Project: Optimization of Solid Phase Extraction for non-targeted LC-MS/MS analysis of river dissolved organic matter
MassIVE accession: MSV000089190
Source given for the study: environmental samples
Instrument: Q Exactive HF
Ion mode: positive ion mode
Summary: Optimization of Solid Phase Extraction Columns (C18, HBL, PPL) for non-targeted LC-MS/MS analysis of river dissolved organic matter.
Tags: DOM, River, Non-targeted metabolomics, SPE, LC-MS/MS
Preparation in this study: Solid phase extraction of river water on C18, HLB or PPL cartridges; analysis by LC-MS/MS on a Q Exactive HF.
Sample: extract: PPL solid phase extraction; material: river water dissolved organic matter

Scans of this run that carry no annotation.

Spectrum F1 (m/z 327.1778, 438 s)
mass/charge = 67.0551; 69.0706; 81.0703; 93.0703; 95.0860; 98.9843; 105.0700; 107.0855; 109.0648; 109.0762; 109.1010; 119.0854; 121.1010; 145.1012; 149.0597; 157.1016; 159.0796; 173.0954; 183.1167; 211.1115; 211.1471; 213.1261; 225.1283; 255.1558; 266.9779; 267.1357; 267.1719; 271.1347; 281.1161; 281.1521; 281.1891; 291.1356; 299.8628; 309.1467; 309.1839; 327.1785
Relative = 6; 8; 8; 7; 11; 8; 8; 16; 5; 11; 7; 6; 9; 8; 5; 6; 7; 9; 6; 7; 5; 6; 6; 12; 5; 7; 6; 5; 5; 9; 9; 5; 5; 5; 10; 100

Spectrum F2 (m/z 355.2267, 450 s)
mass/charge = 57.0706; 81.0340; 81.0705; 93.0703; 95.0494; 95.0857; 105.0703; 107.0856; 109.1015; 119.0856; 121.1017; 133.0651; 133.1011; 135.0802; 135.1171; 143.0857; 145.1011; 147.0805; 147.1171; 157.1010; 159.1169; 161.0956; 161.1326; 171.1164; 187.1482; 199.1115; 213.1639; 217.0864; 225.1276; 239.1427; 267.1381; 273.1855; 285.1475; 295.2062; 337.2170; 355.2308
Relative = 18; 54; 29; 24; 20; 31; 24; 30; 21; 23; 23; 18; 19; 26; 21; 18; 27; 19; 17; 40; 17; 24; 24; 47; 19; 20; 27; 18; 25; 16; 19; 43; 43; 21; 21; 100

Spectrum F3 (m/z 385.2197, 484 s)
mass/charge = 55.0553; 74.0969; 79.0550; 81.0705; 88.8865; 93.0704; 95.0860; 97.0652; 105.0701; 107.0858; 109.1015; 119.0854; 133.1009; 145.1014; 159.1161; 161.0960; 171.1160; 175.1123; 183.1173; 189.1265; 218.7474; 218.7735; 227.1056; 237.1624; 327.2130; 360.8319; 380.9184; 385.2179
Relative = 5; 6; 5; 7; 4; 7; 6; 5; 5; 7; 9; 5; 7; 7; 6; 5; 7; 5; 5; 4; 15; 8; 4; 5; 12; 4; 4; 100

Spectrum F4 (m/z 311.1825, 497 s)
mass/charge = 55.0549; 95.0858; 102.8898; 107.0855; 109.1014; 121.1014; 131.0850; 133.1010; 143.0820; 145.1011; 149.0959; 159.1167; 163.0729; 171.0099; 171.1161; 185.0278; 195.1177; 197.1325; 269.1533; 272.2906; 289.3145; 303.3300; 311.1808
Relative = 11; 17; 9; 12; 16; 13; 12; 13; 16; 11; 10; 13; 18; 18; 11; 16; 10; 16; 10; 9; 10; 13; 100

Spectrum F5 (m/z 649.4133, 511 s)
mass/charge = 68.9391; 74.0970; 95.0861; 107.0857; 155.8453; 219.0469; 303.3365; 505.3314; 526.4847; 577.3544; 649.4136
Relative = 4; 5; 4; 5; 4; 13; 4; 11; 4; 7; 100

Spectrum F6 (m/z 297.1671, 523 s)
mass/charge = 57.0707; 63.0826; 63.9766; 69.0705; 95.0858; 105.0702; 107.0861; 121.1015; 131.0846; 133.0647; 145.1009; 169.1009; 195.1171; 197.1310; 209.0950; 209.1314; 237.1243; 237.1633; 251.1796; 297.1670
Relative = 8; 7; 5; 12; 8; 7; 10; 8; 8; 14; 8; 6; 10; 7; 7; 9; 7; 11; 17; 100

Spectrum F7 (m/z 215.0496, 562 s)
mass/charge = 55.0549; 74.0968; 75.9407; 81.0699; 91.0544; 93.0698; 95.0857; 116.0525; 117.0701; 119.0858; 131.0854; 143.0852; 145.1007; 159.0810; 159.1164; 169.1014; 171.1169; 173.0958; 173.1319; 187.1116; 198.0785; 215.0506
Relative = 19; 59; 17; 23; 18; 18; 19; 20; 33; 19; 18; 24; 50; 24; 48; 31; 23; 31; 36; 32; 38; 100

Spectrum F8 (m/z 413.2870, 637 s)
mass/charge = 55.0550; 57.0705; 69.0705; 72.0812; 74.0969; 81.0704; 91.0545; 95.0856; 109.1011; 294.7587; 303.3289; 345.2007; 355.2797; 410.3335
Relative = 26; 51; 84; 56; 34; 37; 71; 37; 33; 29; 64; 30; 100; 29

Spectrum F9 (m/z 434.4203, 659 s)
mass/charge = 74.0970; 91.0438; 303.3267; 359.2581
Relative = 100; 5; 11; 7

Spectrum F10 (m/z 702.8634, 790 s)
mass/charge = 88.9532; 90.9771; 143.8521; 158.9640; 226.9277; 226.9516; 303.3362; 491.9089
Relative = 3; 76; 4; 54; 7; 100; 8; 3

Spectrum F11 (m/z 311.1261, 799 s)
mass/charge = 55.2236; 71.7260; 72.3905; 75.9844; 80.1239; 83.4370; 130.5580; 142.9386; 219.6995; 219.7213; 228.5247; 311.1264
Relative = 3; 3; 3; 3; 3; 3; 4; 100; 10; 5; 4; 52

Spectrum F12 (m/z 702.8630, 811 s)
mass/charge = 90.9771; 151.9305; 158.9640; 216.9971; 217.0243; 226.9515; 303.3210; 362.9234; 532.9504
Relative = 67; 4; 61; 17; 17; 100; 7; 6; 4

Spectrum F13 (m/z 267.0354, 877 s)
mass/charge = 73.0474; 91.0578; 135.0799; 159.0200; 203.8811; 210.9922; 213.0296; 220.1776; 225.0424; 227.0213; 229.0013; 247.0107; 249.0525; 251.0035; 252.9842; 265.0190; 267.0342
Relative = 99; 100; 5; 4; 8; 4; 5; 12; 5; 12; 39; 7; 10; 6; 23; 20; 26

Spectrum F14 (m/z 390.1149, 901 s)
mass/charge = 283.0302; 285.0108; 285.0455; 301.0410
Relative = 100; 7; 57; 10

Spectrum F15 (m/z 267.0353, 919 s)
mass/charge = 61.0118; 73.0474; 75.0274; 91.0578; 107.0866; 114.0741; 192.9817; 210.9921; 211.0284; 225.0433; 227.0220; 229.0011; 240.9515; 247.0126; 248.9902; 251.0048; 252.9832; 265.0200; 267.0349
Relative = 3; 89; 3; 100; 2; 3; 3; 3; 6; 6; 11; 35; 2; 6; 7; 8; 28; 18; 18

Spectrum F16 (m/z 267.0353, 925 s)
mass/charge = 61.0109; 68.8994; 73.0474; 77.0419; 91.0578; 110.9142; 114.0736; 211.0267; 222.2342; 224.0018; 225.0424; 227.0224; 229.0015; 240.9453; 247.0120; 250.9695; 251.0036; 252.9830; 265.0195; 267.0343
Relative = 3; 2; 98; 2; 100; 2; 4; 7; 4; 2; 8; 13; 37; 3; 8; 3; 6; 31; 18; 25

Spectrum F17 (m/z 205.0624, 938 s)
mass/charge = 55.0185; 57.0342; 77.0158; 105.0103; 111.0209; 121.0414; 133.0414; 149.0233; 149.0358; 159.0570; 167.0556; 187.0519; 205.0624
Relative = 63; 1; 1; 1; 7; 2; 3; 1; 5; 6; 3; 56; 100

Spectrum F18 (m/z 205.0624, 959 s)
mass/charge = 55.0185; 67.0547; 77.0156; 105.0105; 111.0208; 115.0311; 121.0416; 133.0412; 149.0360; 159.0572; 167.0558; 177.0672; 187.0519; 205.0624
Relative = 69; 1; 1; 1; 8; 1; 1; 3; 5; 6; 2; 1; 56; 100
